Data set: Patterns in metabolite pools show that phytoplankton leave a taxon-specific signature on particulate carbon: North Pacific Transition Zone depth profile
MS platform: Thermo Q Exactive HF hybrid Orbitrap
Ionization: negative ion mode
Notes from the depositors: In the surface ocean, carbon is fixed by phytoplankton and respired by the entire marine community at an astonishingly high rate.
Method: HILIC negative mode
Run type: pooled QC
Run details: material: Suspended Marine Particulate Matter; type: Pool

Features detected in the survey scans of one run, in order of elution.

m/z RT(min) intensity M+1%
639.667 10.96 2.2e4 -
519.322 10.96 2.0e4 -
534.329 10.96 2.0e4 -
604.998 10.96 1.9e4 -
236.896 10.96 1.6e4 -
91.966 10.98 3.0e5 -
358.981 10.98 2.5e5 -
127.943 10.98 2.5e5 -
489.492 10.98 2.5e5 -
382.487 10.98 2.4e5 -
623.998 10.98 2.2e5 -
517.991 10.98 2.1e5 38
595.499 10.98 1.8e5 -
435.490 10.98 1.8e5 -
381.488 10.98 1.7e5 -
624.996 10.98 1.6e5 -
437.487 10.98 1.6e5 -
836.677 10.98 1.5e5 117
498.326 10.98 1.5e5 -
598.494 10.98 1.5e5 -
516.992 10.98 1.4e5 55
434.491 10.98 1.4e5 -
326.488 10.98 1.1e5 -
544.493 10.98 1.0e5 -
500.323 10.98 1.0e5 -
568.997 10.98 9.6e4 -
552.661 10.98 8.1e4 -
567.999 10.98 7.6e4 -
766.006 10.98 7.4e4 -
801.342 10.98 6.4e4 -
459.995 10.98 6.3e4 -
658.001 10.98 6.3e4 -
697.997 10.98 6.3e4 -
692.671 10.98 6.3e4 -
496.995 10.98 6.1e4 -
781.010 10.98 5.9e4 -
428.320 10.98 5.7e4 -
304.978 10.98 5.6e4 -
785.670 10.98 5.6e4 119
427.655 10.98 5.5e4 -
804.003 10.98 5.0e4 -
641.001 10.98 4.9e4 -
660.666 10.98 4.9e4 -
766.672 10.98 4.7e4 -
651.498 10.98 4.5e4 66
540.498 10.98 4.3e4 -
640.334 10.98 4.3e4 -
838.341 10.98 4.1e4 -
479.992 10.98 3.9e4 -
834.679 10.98 3.9e4 -
768.003 10.98 3.9e4 -
728.008 10.98 3.8e4 -
330.981 10.98 3.7e4 -
787.666 10.98 3.7e4 92
677.667 10.98 3.6e4 166
833.017 10.98 3.5e4 -
445.988 10.98 3.4e4 -
141.972 10.98 3.2e4 -
838.506 10.98 2.8e4 -
512.999 10.98 2.5e4 -
235.947 10.98 2.1e4 -
307.974 10.99 7.2e4 -
359.979 10.99 6.5e4 -
412.982 10.99 5.3e4 -
649.501 10.99 4.4e4 -
254.971 10.99 4.1e4 -
328.984 10.99 3.1e4 -
515.328 10.99 2.9e4 -
198.970 10.99 2.7e4 -
586.664 10.99 2.4e4 -
146.866 11.01 3.5e5 -
144.869 11.02 4.0e5 -
148.863 11.02 1.1e5 -
155.911 11.04 4.0e5 -
126.903 11.04 3.0e5 -
157.908 11.04 2.9e5 -
168.916 11.04 2.3e5 -
138.920 11.04 1.4e5 -
120.900 11.04 5.8e4 -
162.842 11.05 1.9e5 -
170.913 11.05 1.9e5 -
120.954 11.05 1.7e5 -
160.841 11.05 6.4e4 -
197.808 11.07 2.1e5 -
108.937 11.07 2.0e5 -
136.891 11.07 1.8e5 -
195.811 11.07 1.7e5 -
199.805 11.07 1.3e5 -
138.859 11.07 1.3e5 -
168.836 11.07 9.3e4 -
160.896 11.07 5.9e4 -
142.916 11.08 3.2e5 -
171.831 11.08 2.9e5 -
100.970 11.08 1.6e5 -
170.833 11.08 1.3e5 -
88.039 11.08 9.3e4 -
147.029 11.08 8.4e4 -
208.941 11.08 8.4e4 -
173.828 11.08 8.4e4 -
237.125 11.10 9.2e4 -
151.951 11.10 7.7e4 -
178.815 11.12 3.0e5 -
60.869 11.12 2.8e5 -
176.817 11.12 1.8e5 -
180.813 11.12 1.8e5 -
171.139 11.12 8.0e4 -
110.934 11.12 6.5e4 -
113.023 11.12 5.1e4 -
60.983 11.13 4.0e5 -
118.903 11.13 1.5e5 -
79.956 11.13 9.7e4 -
242.080 11.13 8.7e4 -
143.034 11.13 7.3e4 -
83.024 11.15 2.5e5 -
82.953 11.15 1.5e5 -
107.035 11.16 4.3e5 -
140.919 11.16 2.9e5 -
155.059 11.16 1.3e5 -
122.951 11.16 8.3e4 -
95.975 11.18 8.9e4 -
116.928 11.20 2.7e5 -
61.009 11.20 1.5e5 -
292.073 11.20 1.2e5 -
128.032 11.21 2.7e5 -
318.097 11.21 1.4e5 -
162.893 11.21 6.6e4 -
61.027 11.27 2.0e5 -
61.017 11.30 3.7e5 -
61.998 11.30 1.7e5 -
116.906 11.30 1.6e5 -
74.961 11.30 1.1e5 -
61.002 11.32 4.6e5 -
249.977 11.32 3.0e5 -
83.024 11.33 3.9e5 -
145.051 11.33 3.4e5 -
91.029 11.33 3.0e5 -
92.024 11.33 1.9e5 -
148.051 11.33 1.7e5 -
170.996 11.33 1.2e5 -
120.056 11.33 1.1e5 -
85.028 11.33 1.0e5 -
114.019 11.33 8.2e4 -
152.947 11.35 1.4e5 -
82.029 11.35 1.1e5 -
81.045 11.37 1.1e5 -
124.051 11.37 1.1e5 -
60.979 11.38 1.6e5 -
350.868 11.38 1.3e5 -
86.024 11.38 1.1e5 -
171.139 11.40 1.2e5 -
249.971 11.40 1.0e5 -
61.009 11.41 1.4e5 -
61.027 11.43 2.6e5 -
184.007 11.44 1.2e5 -
115.003 11.46 2.3e5 -
227.558 11.47 1.8e5 -
213.784 11.47 9.3e4 -
159.066 11.49 8.3e4 -
60.948 11.50 2.6e5 -
145.061 11.50 2.3e5 -
61.036 11.52 2.5e5 -
196.065 11.52 9.6e4 -
124.051 11.53 9.4e4 -
268.072 11.55 1.1e5 -
60.974 11.56 1.4e5 -
167.057 11.56 9.4e4 -
341.109 11.61 1.7e5 -
102.055 11.61 8.3e4 -
170.996 11.62 1.0e5 -
168.050 11.62 8.0e4 -
352.147 11.64 2.0e5 -
389.127 11.65 3.8e5 -
255.233 11.65 2.6e5 -
375.119 11.67 1.2e5 -
143.034 11.68 7.5e4 -
138.019 11.70 1.2e5 -
82.040 11.72 1.2e5 -
184.007 11.72 8.9e4 -
129.055 11.73 1.4e5 -
171.067 11.75 1.9e5 -
148.051 11.75 1.6e5 -
131.035 11.75 1.2e5 -
136.051 11.75 1.2e5 -
331.116 11.75 1.2e5 -
76.969 11.76 1.0e5 -
127.896 11.79 2.9e5 -
72.992 11.79 1.1e5 -
85.028 11.79 1.0e5 -
61.027 11.81 2.8e5 -
60.979 11.81 1.7e5 -
61.010 11.82 1.1e5 -
143.071 11.82 1.1e5 -
206.953 11.85 9.4e4 -
103.039 11.87 4.3e5 -
61.036 11.87 2.0e5 -
237.125 11.88 7.9e4 -
117.018 11.90 1.3e5 -
116.934 11.93 4.3e5 -
85.028 11.93 8.8e4 -
163.062 11.94 1.5e5 -
